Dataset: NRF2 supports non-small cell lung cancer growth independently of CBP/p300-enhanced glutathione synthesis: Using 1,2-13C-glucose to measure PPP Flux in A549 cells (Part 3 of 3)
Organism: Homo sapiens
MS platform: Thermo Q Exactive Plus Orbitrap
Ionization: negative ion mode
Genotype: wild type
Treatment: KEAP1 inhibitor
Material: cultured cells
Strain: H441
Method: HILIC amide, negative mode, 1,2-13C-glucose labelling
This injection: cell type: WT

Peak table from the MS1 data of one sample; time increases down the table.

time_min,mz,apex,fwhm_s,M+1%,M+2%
6.50,78.958,1.0e6,3,-,-
6.50,114.055,9.7e5,7,-,-
6.53,94.979,5.8e5,38,-,-
6.53,82.953,3.4e6,4,-,-
6.53,119.034,5.0e5,12,-,-
6.55,82.953,3.5e6,1,-,-
6.55,195.905,3.7e5,64,-,-
6.56,89.023,2.3e6,5,-,-
6.57,88.039,1.4e6,3,-,-
6.57,82.953,3.6e6,2,-,-
6.57,91.030,1.1e6,8,-,-
6.59,114.055,1.0e6,4,-,-
6.59,119.016,9.2e5,287,-,-
6.59,88.039,1.4e6,2,-,-
6.59,89.023,2.2e6,4,-,-
6.60,78.958,9.3e5,34,-,-
6.61,88.039,1.4e6,1,-,-
6.63,115.003,2.4e6,1,-,-
6.64,127.000,1.7e6,2,-,-
6.64,84.950,1.3e6,8,-,-
6.65,89.023,2.1e6,1,-,-
6.66,136.023,3.9e5,5,-,-
6.66,158.911,3.5e5,87,-,-
6.68,115.003,2.1e6,1,-,-
6.68,119.034,4.3e5,6,-,-
6.70,115.003,2.0e6,2,-,-
6.71,89.023,2.1e6,6,-,-
6.72,82.953,3.9e6,3,-,-
6.72,88.039,1.4e6,2,-,-
6.73,232.925,5.0e5,57,-,-
6.73,114.055,9.9e5,6,-,-
6.74,115.003,1.7e6,3,-,-
6.74,136.023,3.6e5,1,-,-
6.75,119.034,4.5e5,3,-,-
6.76,136.023,3.6e5,2,-,-
6.78,115.003,1.6e6,3,-,-
6.78,88.039,1.5e6,4,-,-
6.79,127.000,1.6e6,4,-,-
6.80,130.086,8.5e5,51,-,-
6.80,89.023,2.0e6,4,-,-
6.80,91.030,1.0e6,2,-,-
6.81,114.055,1.0e6,5,-,-
6.81,227.005,3.2e5,39,-,-
6.81,82.953,3.6e6,1,-,-
6.81,84.950,1.4e6,14,-,-
6.82,91.030,9.3e5,1,-,-
6.83,82.953,3.7e6,1,-,-
6.83,286.912,3.3e5,48,-,-
6.83,133.016,3.3e5,1,-,-
6.84,91.030,9.8e5,3,-,-
6.86,154.946,9.7e5,50,-,-
6.86,119.034,4.7e5,7,-,-
6.87,89.023,2.0e6,1,-,-
6.90,127.000,1.5e6,4,-,-
6.90,82.953,3.9e6,2,-,-
6.91,84.950,1.4e6,3,-,-
6.92,89.023,2.0e6,10,-,-
6.93,91.030,9.6e5,3,-,-
6.94,82.953,3.7e6,2,-,-
6.94,84.950,1.3e6,2,-,-
6.96,119.034,4.5e5,4,-,-
6.96,127.000,1.5e6,6,-,-
6.97,88.039,1.4e6,10,-,-
6.99,111.019,7.6e5,31,-,-
7.00,84.950,1.4e6,3,-,-
7.02,84.950,1.4e6,2,-,-
7.02,123.901,4.5e5,8,-,-
7.04,130.086,8.6e5,10,-,-
7.05,82.953,3.7e6,4,-,-
7.05,114.055,9.9e5,2,-,-
7.05,84.950,1.3e6,2,-,-
7.07,89.023,1.8e6,2,-,-
7.07,114.055,1.0e6,3,-,-
7.08,116.927,3.8e6,168,-,-
7.08,117.928,4.4e5,45,-,-
7.08,88.039,1.4e6,3,-,-
7.08,283.029,1.1e6,75,-,-
7.08,119.034,3.9e5,3,-,-
7.09,91.030,1.0e6,10,-,-
7.10,88.039,1.4e6,1,-,-
7.10,84.950,1.3e6,3,-,-
7.10,189.007,3.8e5,34,10,-
7.10,89.023,1.7e6,1,-,-
7.12,89.023,1.7e6,1,-,-
7.12,236.992,3.7e5,40,-,-
7.12,202.026,3.3e6,36,-,-
7.12,127.000,1.4e6,6,-,-
7.14,203.023,4.2e6,44,-,-
7.14,89.023,1.6e6,1,-,-
7.14,91.030,1.0e6,6,-,-
7.14,130.086,8.6e5,2,-,-
7.14,343.037,7.0e5,24,-,-
7.14,184.010,6.6e5,34,-,-
7.14,94.979,5.5e5,14,-,-
7.14,379.004,3.8e5,32,-,-
7.15,187.009,2.5e6,42,-,-
7.15,84.950,1.3e6,2,-,-
7.15,114.055,1.0e6,4,-,-
7.15,154.946,5.3e5,5,-,-
7.15,82.953,3.5e6,3,-,-
7.15,89.023,1.8e6,1,-,-
7.19,82.953,3.6e6,3,-,-
7.19,89.023,1.7e6,1,-,-
7.19,84.950,1.3e6,4,-,-
7.19,119.034,3.7e5,5,-,-
7.20,61.987,4.7e6,1,-,-
7.20,130.087,7.9e5,2,-,-
7.21,82.953,3.4e6,2,-,-
7.21,130.086,8.2e5,3,-,-
7.25,203.029,5.4e5,31,-,-
7.25,82.953,3.6e6,4,-,-
7.25,127.000,1.3e6,7,-,-
7.25,154.946,5.7e5,10,-,-
7.27,114.055,1.1e6,7,-,-
7.27,117.928,4.3e5,40,-,-
7.27,119.034,3.5e5,3,-,-
7.28,84.950,1.3e6,4,-,-
7.28,130.086,8.7e5,7,-,-
7.28,91.030,9.0e5,5,-,-
7.29,127.000,1.3e6,8,-,-
7.30,89.023,1.8e6,5,-,-
7.30,88.039,1.4e6,3,-,-
7.30,114.055,1.0e6,2,-,-
7.31,112.984,4.5e5,137,-,-
7.34,82.953,3.7e6,3,-,-
7.34,88.039,1.4e6,4,-,-
7.35,91.030,9.3e5,4,-,-
7.36,61.987,4.9e6,4,-,-
7.38,94.979,5.7e5,5,-,-
7.38,123.901,4.7e5,17,-,-
7.38,114.055,1.1e6,5,-,-
7.39,82.953,3.7e6,4,-,-
7.40,84.950,1.2e6,1,-,-
7.40,88.039,1.4e6,6,-,-
7.41,91.030,9.0e5,3,-,-
7.43,127.000,1.4e6,3,-,-
7.43,84.950,1.3e6,3,-,-
7.43,119.034,4.0e5,10,-,-
7.46,84.950,1.3e6,1,-,-
7.46,127.000,1.3e6,6,-,-
7.46,73.028,5.4e5,14,-,-
7.46,114.055,1.0e6,8,-,-
7.47,119.034,4.0e5,3,-,-
7.47,89.023,1.8e6,8,-,-
7.48,84.950,1.4e6,4,-,-
7.49,111.019,7.5e5,9,-,-
7.49,123.901,4.6e5,19,-,-
7.50,61.987,4.8e6,7,-,-
7.50,82.953,3.8e6,5,-,-
7.51,91.030,9.3e5,14,-,-
7.51,88.039,1.4e6,3,-,-
7.53,119.034,4.0e5,4,-,-
7.54,127.000,1.3e6,8,-,-
7.57,84.950,1.3e6,3,-,-
7.59,135.020,4.0e5,13,-,-
7.60,111.019,7.6e5,11,-,-
7.60,82.953,3.8e6,2,-,-
7.62,61.987,4.7e6,4,-,-
7.62,84.950,1.3e6,3,-,-
7.62,115.039,3.5e5,8,-,-
7.64,88.039,1.3e6,5,-,-
7.65,82.953,3.9e6,6,-,-
7.65,94.979,5.6e5,177,-,-
7.67,127.000,1.3e6,2,-,-
7.68,121.028,4.9e5,16,-,-
7.68,119.034,4.3e5,6,8,-
7.68,88.039,1.3e6,4,-,-
7.68,84.950,1.4e6,2,-,-
7.69,89.023,1.8e6,10,-,-
7.69,61.987,4.7e6,3,-,-
7.72,127.000,1.3e6,8,-,-
7.73,88.039,1.4e6,2,-,-
7.74,84.950,1.3e6,2,-,-
7.76,73.028,5.5e5,21,-,-
7.76,119.034,4.4e5,4,-,-
7.77,82.953,4.0e6,5,-,-
7.77,88.039,1.3e6,2,-,-
7.78,119.034,4.0e5,2,-,-
7.78,61.987,4.3e6,1,-,-
7.79,84.950,1.4e6,4,-,-
7.79,114.055,1.1e6,14,-,-
7.79,123.901,5.1e5,7,-,-
7.81,127.000,1.3e6,2,-,-
7.82,65.013,6.2e5,92,-,-
7.82,61.987,4.5e6,3,-,-
7.82,127.000,1.3e6,2,-,-
7.82,119.034,4.0e5,2,-,-
7.83,89.023,1.7e6,3,-,-
7.83,114.055,1.1e6,1,-,-
7.83,111.019,8.2e5,8,-,-
7.84,61.987,4.3e6,2,-,-
7.84,112.984,4.1e5,249,-,-
7.84,88.039,1.4e6,8,-,-
7.85,82.953,3.8e6,1,-,-
7.85,89.023,1.7e6,3,-,-
7.86,84.950,1.3e6,2,-,-
7.86,61.987,4.3e6,2,-,-
7.86,130.086,9.9e5,25,-,-
7.87,61.987,4.3e6,2,-,-
7.87,84.950,1.3e6,1,-,-
7.89,111.019,7.3e5,3,-,-
7.89,114.055,1.1e6,6,-,-
7.90,82.953,3.7e6,3,-,-
7.90,127.000,1.3e6,4,-,-
7.90,84.950,1.3e6,2,-,-
7.90,91.030,9.6e5,1,-,-
7.91,117.928,3.3e5,33,-,-
7.92,91.030,9.5e5,2,-,-
7.93,82.953,3.9e6,4,-,-
7.94,84.950,1.4e6,2,-,-
7.94,119.034,4.5e5,14,-,-
7.96,61.987,4.3e6,1,-,-
7.97,84.950,1.4e6,3,-,-
7.97,127.000,1.3e6,8,-,-
7.99,61.987,4.2e6,3,-,-
7.99,135.020,4.8e5,24,-,-
7.99,89.023,1.8e6,24,-,-
8.00,88.039,1.5e6,11,-,-
8.00,111.019,8.2e5,9,-,-
8.00,123.901,4.3e5,11,-,-
8.02,130.086,1.1e6,11,-,-
8.02,91.030,9.4e5,14,-,-
8.04,84.950,1.3e6,3,-,-
8.04,135.020,5.0e5,3,-,-
8.06,127.000,1.3e6,2,-,-
8.08,135.020,4.6e5,3,17,9
8.09,127.000,1.3e6,3,-,-
8.10,61.987,4.2e6,2,-,-
8.10,84.950,1.2e6,1,-,-
8.10,123.901,5.2e5,23,-,-
8.11,114.055,1.2e6,14,-,-
8.11,130.087,9.8e5,2,-,-
8.12,84.950,1.3e6,2,-,-
8.13,61.987,4.1e6,2,-,-
8.14,84.950,1.3e6,1,-,-
8.14,130.086,1.1e6,9,-,-
8.15,127.000,1.3e6,1,-,-
8.16,61.987,4.0e6,2,-,-
8.16,119.034,4.4e5,3,-,-
8.17,82.953,3.7e6,3,-,-
8.17,127.000,1.2e6,2,-,-
8.18,135.020,4.5e5,6,-,-
8.18,91.030,9.0e5,9,-,-
8.20,96.968,2.0e6,28,-,-
8.21,84.950,1.3e6,8,-,-
8.21,119.034,4.6e5,3,-,-
8.21,61.987,4.0e6,3,-,-
8.24,127.000,1.3e6,5,-,-
8.25,88.039,1.6e6,2,-,-
8.27,61.987,4.2e6,4,-,-
8.27,88.039,1.6e6,1,-,-
8.27,127.000,1.2e6,4,-,-
8.28,135.020,4.4e5,4,-,-
8.28,119.034,4.1e5,6,-,-
8.30,135.020,4.3e5,3,-,-
8.32,82.953,3.9e6,3,-,-
8.33,89.023,1.7e6,3,-,-
8.35,61.987,4.1e6,3,-,-
8.36,114.055,1.2e6,28,-,-
8.36,130.086,1.1e6,3,-,-
8.37,91.030,9.1e5,4,-,-
8.37,82.953,3.9e6,3,-,-
8.37,119.034,4.3e5,1,-,-
8.38,130.087,9.0e5,2,-,-
8.38,61.987,4.0e6,2,-,-
8.40,111.019,8.4e5,21,-,-
8.40,121.028,5.0e5,35,-,-
8.40,89.023,1.7e6,4,-,-
8.40,84.950,1.4e6,5,-,-
8.41,61.987,4.1e6,3,-,-
8.42,127.000,1.2e6,8,-,-
8.43,82.953,3.9e6,3,-,-
8.44,111.019,8.3e5,2,-,-
8.45,135.020,5.3e5,8,-,-
8.45,90.046,3.5e5,138,-,-
8.46,82.953,4.0e6,2,-,-
8.46,123.901,4.5e5,5,-,-
8.46,112.050,4.4e5,283,-,-
8.47,135.020,4.8e5,2,-,-
8.47,119.034,4.3e5,2,-,-
8.48,88.039,1.6e6,3,-,-
8.48,134.046,2.1e6,370,-,-
8.48,130.087,1.0e6,2,-,-
8.48,91.030,9.6e5,6,-,-
8.49,89.023,1.8e6,7,-,-
8.49,82.953,4.1e6,3,-,-
8.51,88.039,1.5e6,10,-,-
8.51,119.034,4.7e5,4,-,-
8.52,127.000,1.2e6,5,-,-
8.52,84.950,1.4e6,1,-,-
8.52,91.030,8.8e5,2,-,-
8.54,135.020,5.0e5,7,-,-
8.57,84.950,1.5e6,3,-,-
8.57,119.034,3.8e5,2,-,-
8.58,89.023,1.8e6,3,-,-
8.59,127.000,1.2e6,1,-,-
8.60,61.987,4.2e6,7,-,-
8.61,82.953,4.1e6,4,-,-
8.61,89.023,1.8e6,4,-,-
8.61,84.950,1.5e6,2,-,-
8.61,91.030,9.4e5,2,-,-
8.62,119.034,4.2e5,3,-,-
8.62,127.000,1.2e6,4,-,-
8.65,111.019,9.4e5,15,-,-
8.65,61.987,4.1e6,2,-,-
8.65,91.030,1.0e6,9,-,-
8.65,82.953,4.2e6,2,-,-
8.69,84.950,1.4e6,2,-,-
8.69,114.055,1.2e6,7,-,-
8.69,117.928,3.3e5,122,-,-
8.69,82.953,4.0e6,2,-,-
8.69,61.987,4.0e6,3,-,-
8.69,96.968,1.8e6,1,-,-
8.69,88.039,1.5e6,3,-,-
8.69,119.034,4.4e5,4,-,-
8.72,135.020,5.0e5,7,-,-
8.72,123.901,4.5e5,15,-,-
8.74,82.953,4.1e6,3,-,-
8.74,96.968,1.8e6,3,-,-
8.75,130.086,1.0e6,22,-,-
8.76,88.039,1.6e6,2,-,-
8.76,119.034,4.3e5,2,-,-
8.77,121.028,4.8e5,30,-,-
8.78,88.039,1.5e6,1,-,-
8.78,61.987,4.1e6,4,-,-
8.78,82.953,4.0e6,2,-,-
8.79,91.030,9.1e5,4,-,-
8.79,119.034,4.0e5,1,-,-
8.80,82.953,4.0e6,3,-,-
8.80,88.039,1.6e6,2,-,-
8.81,127.000,1.2e6,4,-,-
8.81,134.017,3.8e5,104,-,-
8.83,61.987,3.9e6,2,-,-
8.85,61.987,3.9e6,1,-,-
8.85,91.030,9.0e5,2,-,-
8.87,129.055,3.6e5,312,-,-
8.87,96.968,1.8e6,33,-,-
8.87,88.039,1.5e6,2,-,-
8.87,123.901,4.5e5,21,-,-
8.88,82.953,4.1e6,4,-,-
8.88,61.987,4.0e6,2,-,-
8.88,89.023,1.8e6,14,-,-
8.88,127.000,1.2e6,4,-,-
8.88,119.034,4.5e5,5,-,-
8.88,84.950,1.5e6,4,-,-
8.89,114.055,1.2e6,17,-,-
8.89,91.030,9.7e5,3,-,-
8.92,82.953,3.8e6,1,-,-
8.93,65.013,5.6e5,77,-,-
8.94,61.987,3.9e6,4,-,-
8.94,88.039,1.5e6,5,-,-
8.95,127.000,1.2e6,5,-,-
8.97,82.953,4.1e6,3,-,-
8.97,130.086,8.7e5,5,-,-
8.97,119.034,4.2e5,4,-,-
8.97,84.950,1.5e6,7,-,-
8.98,115.003,5.1e5,109,-,-
8.99,82.953,4.1e6,2,-,-
9.00,89.023,1.9e6,9,-,-
9.00,91.030,9.4e5,7,-,-
9.00,125.023,3.3e5,59,-,-
9.01,82.953,4.0e6,5,-,-
9.01,127.000,1.1e6,6,-,-
9.01,73.028,5.5e5,77,-,-
9.05,91.030,9.2e5,2,-,-
9.06,119.034,4.4e5,7,-,-
9.07,89.023,1.9e6,1,-,-
9.07,88.039,1.5e6,3,-,-
9.07,84.950,1.4e6,3,-,-
9.08,127.000,1.1e6,3,-,-
9.09,130.086,8.6e5,98,-,-
9.10,89.023,1.8e6,5,-,-
9.11,88.039,1.4e6,4,-,-
9.12,84.950,1.5e6,2,-,-
9.12,91.030,9.6e5,4,-,-
9.12,123.901,3.8e5,3,-,-
9.13,114.055,1.1e6,11,-,-
9.15,127.000,1.1e6,3,-,-
9.15,84.950,1.4e6,8,-,-
9.17,61.987,3.8e6,3,-,-
9.17,127.000,1.1e6,3,-,-
9.17,82.953,4.0e6,2,-,-
9.17,135.020,5.5e5,70,-,-
9.18,119.034,5.0e5,6,-,-
9.19,91.030,9.2e5,1,-,-
9.19,134.017,4.0e5,3,-,-
9.19,82.953,4.1e6,2,-,-
9.19,88.039,1.5e6,4,-,-
9.19,111.019,1.1e6,38,-,-
9.21,127.000,1.2e6,3,-,-
9.23,82.953,4.1e6,2,-,-
9.26,123.901,4.4e5,7,-,-
9.26,119.034,4.4e5,2,-,-
9.28,61.987,3.6e6,1,-,-
9.28,89.023,1.9e6,18,-,-
9.28,88.039,1.4e6,4,-,-
9.28,127.000,1.2e6,6,-,-
9.30,123.901,4.1e5,13,-,-
9.31,121.028,5.1e5,41,-,-
9.31,61.987,3.9e6,15,-,-
